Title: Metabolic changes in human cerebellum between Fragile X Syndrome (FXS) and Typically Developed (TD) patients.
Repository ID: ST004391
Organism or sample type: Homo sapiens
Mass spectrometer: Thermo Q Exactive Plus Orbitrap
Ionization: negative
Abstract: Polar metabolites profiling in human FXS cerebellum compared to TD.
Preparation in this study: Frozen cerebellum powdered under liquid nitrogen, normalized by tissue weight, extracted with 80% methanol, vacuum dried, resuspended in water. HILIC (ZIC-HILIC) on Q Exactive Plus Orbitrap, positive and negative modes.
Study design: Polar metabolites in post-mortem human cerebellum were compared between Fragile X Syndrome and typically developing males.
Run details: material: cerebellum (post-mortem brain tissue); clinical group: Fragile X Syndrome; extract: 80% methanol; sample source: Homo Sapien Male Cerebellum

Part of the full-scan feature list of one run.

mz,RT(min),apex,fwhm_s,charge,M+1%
106.040,1.02,1.7e6,6,1,5
107.035,1.02,4.4e5,7,-,-
145.051,1.02,2.7e5,6,-,-
80.964,1.09,2.5e5,10,-,-
129.091,1.11,3.9e5,10,-,-
94.979,1.26,2.8e5,12,-,-
121.028,1.26,2.1e5,40,-,-
106.040,1.28,1.3e6,10,-,-
145.051,1.28,2.4e5,19,-,-
93.033,1.33,1.1e6,35,-,-
83.024,1.36,4.5e5,28,-,-
129.091,1.36,3.7e5,12,-,-
115.075,1.38,3.4e5,53,-,-
94.979,1.38,2.7e5,7,-,-
106.040,1.43,1.4e6,10,-,-
129.091,1.43,3.8e5,4,-,-
109.039,1.43,3.1e5,12,-,-
94.979,1.45,2.8e5,12,-,-
146.965,1.50,5.4e5,60,-,-
107.035,1.58,2.2e5,22,-,-
129.091,1.70,3.7e5,18,-,-
94.979,1.72,2.7e5,4,-,-
80.964,1.75,2.6e5,7,-,-
109.039,1.75,2.6e5,19,-,-
129.091,1.80,3.8e5,10,-,-
904.620,1.84,2.2e5,10,1,47
117.927,1.87,2.8e5,23,-,-
93.033,1.89,1.1e6,34,-,-
788.546,1.89,6.0e5,13,1,46
265.148,1.89,6.0e5,9,1,13
134.894,1.89,3.8e5,15,-,-
786.530,1.89,2.4e5,10,1,43
885.551,1.89,2.4e5,10,1,62
133.991,1.89,2.4e5,42,-,-
94.979,1.92,2.9e5,9,-,-
134.894,1.94,3.8e5,6,-,-
133.991,1.97,2.3e5,26,-,-
227.201,1.99,1.8e7,7,1,16
374.245,1.99,1.1e6,9,1,22
143.107,2.02,2.5e5,32,-,-
129.091,2.04,3.9e5,12,-,-
83.024,2.06,2.8e5,20,-,-
516.156,2.12,4.9e5,8,1,26
146.965,2.14,3.2e5,25,-,-
129.091,2.16,3.9e5,6,-,-
106.040,2.19,4.3e6,6,1,6
107.035,2.19,1.4e6,6,-,-
132.056,2.19,9.3e5,6,-,-
145.051,2.19,8.9e5,6,-,-
109.039,2.19,8.0e5,6,-,-
83.024,2.19,6.5e5,6,-,-
131.035,2.19,4.7e5,6,-,-
91.029,2.19,4.4e5,6,-,-
171.067,2.19,4.0e5,6,-,-
157.051,2.19,3.9e5,6,-,-
134.035,2.19,3.8e5,6,-,-
130.040,2.19,3.8e5,6,-,-
148.051,2.19,3.8e5,6,-,-
120.056,2.19,3.6e5,6,-,-
143.107,2.19,3.5e5,6,-,-
159.067,2.19,3.0e5,6,-,-
163.062,2.19,3.0e5,6,-,-
133.051,2.19,3.0e5,4,-,-
150.066,2.19,2.9e5,6,-,-
136.051,2.19,2.8e5,6,-,-
105.045,2.19,2.8e5,6,-,-
118.040,2.19,2.7e5,6,-,-
123.055,2.19,2.5e5,6,-,-
92.024,2.19,2.4e5,6,-,-
147.067,2.19,2.3e5,4,-,-
124.050,2.19,2.2e5,6,-,-
121.051,2.19,2.1e5,6,-,-
175.062,2.19,2.1e5,6,-,-
122.035,2.19,2.1e5,6,-,-
82.028,2.19,2.1e5,6,-,-
198.078,2.19,2.0e5,6,-,-
134.894,2.24,3.5e5,6,-,-
187.006,2.28,6.4e5,7,1,7
80.964,2.28,2.6e5,7,-,-
734.914,2.31,2.3e5,10,2,65
116.927,2.36,2.1e6,15,-,-
93.033,2.38,1.1e6,10,-,-
129.091,2.38,3.8e5,10,-,-
94.979,2.38,2.8e5,9,-,-
285.126,2.41,2.9e5,6,1,16
917.481,2.43,1.9e6,7,2,99
132.056,2.43,4.2e5,13,-,-
115.075,2.43,4.0e5,35,-,-
109.039,2.43,3.8e5,9,-,-
202.108,2.43,2.9e5,7,-,-
133.991,2.43,2.9e5,6,-,-
931.496,2.45,6.6e5,9,2,98
107.035,2.45,5.0e5,6,-,-
708.350,2.45,3.3e5,6,3,111
83.024,2.53,4.0e5,15,-,-
106.040,2.55,1.4e6,7,-,-
109.039,2.55,3.6e5,4,-,-
134.894,2.55,3.4e5,13,-,-
129.091,2.58,3.7e5,4,-,-
94.979,2.58,2.6e5,9,-,-
93.033,2.63,1.1e6,15,-,-
80.964,2.63,2.6e5,20,-,-
106.040,2.67,2.8e6,6,-,-
129.091,2.67,4.2e5,9,-,-
120.056,2.67,2.8e5,7,-,-
166.053,2.70,1.4e6,244,-,-
117.927,2.70,2.4e5,22,-,-
107.035,2.72,1.2e6,12,1,4
109.039,2.72,8.8e5,13,-,-
132.056,2.72,8.0e5,12,1,7
145.051,2.72,7.8e5,13,-,-
131.035,2.72,3.5e5,9,-,-
148.051,2.72,3.4e5,12,-,-
134.035,2.72,3.2e5,13,-,-
171.067,2.72,3.1e5,13,-,-
92.024,2.72,3.0e5,10,-,-
157.051,2.72,2.9e5,13,-,-
136.051,2.72,2.9e5,13,-,-
130.040,2.72,2.7e5,13,-,-
163.062,2.72,2.6e5,13,-,-
159.067,2.72,2.6e5,13,-,-
150.066,2.72,2.5e5,13,-,-
105.045,2.72,2.4e5,13,-,-
186.078,2.72,2.4e5,13,-,-
107.043,2.72,2.3e5,13,-,-
121.051,2.72,2.2e5,13,-,-
122.035,2.72,2.1e5,10,-,-
175.062,2.72,2.1e5,13,-,-
83.024,2.75,9.8e5,10,-,-
91.029,2.75,4.2e5,13,-,-
82.028,2.75,3.0e5,10,-,-
123.055,2.75,2.6e5,13,-,-
94.979,2.77,2.8e5,7,-,-
91.021,2.77,2.5e5,45,-,-
131.035,2.80,3.5e5,4,-,-
89.023,2.80,2.3e5,63,-,-
107.035,2.85,3.0e5,6,-,-
115.075,2.89,3.5e5,7,-,-
107.035,2.92,1.7e6,6,1,5
109.039,2.92,1.4e6,6,1,5
145.051,2.92,1.1e6,6,-,-
132.056,2.92,9.8e5,6,1,9
91.029,2.92,6.3e5,6,-,-
131.035,2.92,5.4e5,6,-,-
148.051,2.92,5.0e5,6,-,-
134.035,2.92,5.0e5,6,-,-
82.028,2.92,4.9e5,6,-,-
92.024,2.92,4.8e5,6,-,-
136.051,2.92,4.6e5,6,-,-
171.067,2.92,4.5e5,6,-,-
157.051,2.92,4.2e5,6,-,-
120.056,2.92,4.1e5,6,-,-
163.062,2.92,4.1e5,6,-,-
150.066,2.92,4.0e5,6,-,-
105.045,2.92,4.0e5,6,-,-
129.091,2.92,3.8e5,9,-,-
130.040,2.92,3.8e5,6,-,-
122.035,2.92,3.7e5,6,-,-
124.050,2.92,3.6e5,6,-,-
186.078,2.92,3.6e5,6,-,-
159.067,2.92,3.6e5,6,-,-
82.040,2.92,3.6e5,6,-,-
123.055,2.92,3.4e5,6,-,-
121.051,2.92,3.2e5,6,-,-
133.051,2.92,3.1e5,6,-,-
147.067,2.92,3.1e5,6,-,-
107.024,2.92,3.1e5,6,-,-
107.043,2.92,3.0e5,6,-,-
175.062,2.92,2.9e5,6,-,-
111.055,2.92,2.8e5,6,-,-
138.066,2.92,2.8e5,6,-,-
118.040,2.92,2.7e5,6,-,-
162.066,2.92,2.6e5,6,-,-
99.019,2.92,2.3e5,6,-,-
189.077,2.92,2.3e5,6,-,-
177.077,2.92,2.3e5,6,-,-
108.019,2.92,2.2e5,6,-,-
110.035,2.92,2.2e5,6,-,-
146.071,2.92,2.1e5,6,-,-
95.024,2.92,2.1e5,6,-,-
114.018,2.92,2.1e5,6,-,-
172.062,2.92,2.1e5,6,-,-
81.044,2.92,2.1e5,6,-,-
83.024,3.02,9.7e5,13,-,-
107.035,3.02,9.0e5,12,-,-
82.028,3.02,2.9e5,13,-,-
134.894,3.02,2.8e5,26,-,-
92.024,3.02,2.5e5,13,-,-
130.040,3.02,2.5e5,9,-,-
99.019,3.02,2.2e5,13,-,-
117.927,3.04,2.3e5,7,-,-
133.991,3.04,2.2e5,10,-,-
93.033,3.06,1.1e6,7,-,-
80.964,3.09,2.5e5,12,-,-
89.023,3.09,2.3e5,25,-,-
121.028,3.19,3.3e5,28,1,8
94.979,3.19,2.8e5,7,-,-
117.927,3.19,2.5e5,9,-,-
190.054,3.21,5.5e5,26,-,-
94.979,3.28,3.0e5,7,-,-
